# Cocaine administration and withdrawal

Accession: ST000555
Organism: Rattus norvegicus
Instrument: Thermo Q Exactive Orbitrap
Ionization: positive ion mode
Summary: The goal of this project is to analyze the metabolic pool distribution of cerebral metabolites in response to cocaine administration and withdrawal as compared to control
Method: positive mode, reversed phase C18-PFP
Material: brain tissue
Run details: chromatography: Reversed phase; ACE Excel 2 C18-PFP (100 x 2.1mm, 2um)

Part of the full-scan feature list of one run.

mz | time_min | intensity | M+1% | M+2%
306.2 | 3.56 | 5.2e4 | - | -
207.0 | 3.56 | 3.9e4 | - | -
847.6 | 3.56 | 3.9e4 | - | -
221.0 | 3.56 | 3.5e4 | - | -
346.3 | 3.56 | 3.2e4 | - | -
204.2 | 3.57 | 1.1e5 | - | -
806.9 | 3.57 | 6.2e4 | - | -
290.2 | 3.57 | 3.2e4 | - | -
820.6 | 3.57 | 2.9e4 | - | -
372.2 | 3.58 | 4.3e4 | - | -
911.3 | 3.58 | 3.0e4 | - | -
125.2 | 3.58 | 2.9e4 | - | -
496.2 | 3.58 | 2.7e4 | - | -
853.2 | 3.58 | 9.7e4 | 35 | -
304.2 | 3.58 | 4.8e4 | 27 | -
690.9 | 3.58 | 4.0e4 | - | -
868.3 | 3.58 | 3.6e4 | 78 | -
831.8 | 3.58 | 3.5e4 | - | -
808.6 | 3.58 | 3.0e4 | - | -
496.4 | 3.58 | 2.8e4 | - | -
740.4 | 3.59 | 9.9e4 | 34 | 17
370.7 | 3.59 | 7.6e4 | - | -
380.0 | 3.59 | 5.3e4 | - | -
381.8 | 3.59 | 4.1e4 | - | -
362.3 | 3.59 | 4.0e4 | 30 | -
935.8 | 3.59 | 2.8e4 | - | -
688.5 | 3.59 | 2.7e4 | - | -
745.6 | 3.60 | 7.4e4 | 45 | -
920.8 | 3.60 | 7.3e4 | 39 | -
370.9 | 3.60 | 7.2e4 | - | -
212.9 | 3.60 | 5.0e4 | - | -
377.2 | 3.60 | 4.8e4 | - | -
438.4 | 3.60 | 4.7e4 | - | -
951.6 | 3.60 | 2.8e4 | - | -
861.0 | 3.60 | 4.5e4 | - | -
746.2 | 3.60 | 4.2e4 | - | -
749.0 | 3.60 | 2.8e4 | - | -
145.2 | 3.61 | 1.1e5 | - | -
162.1 | 3.61 | 4.4e4 | - | -
89.3 | 3.61 | 3.5e4 | - | -
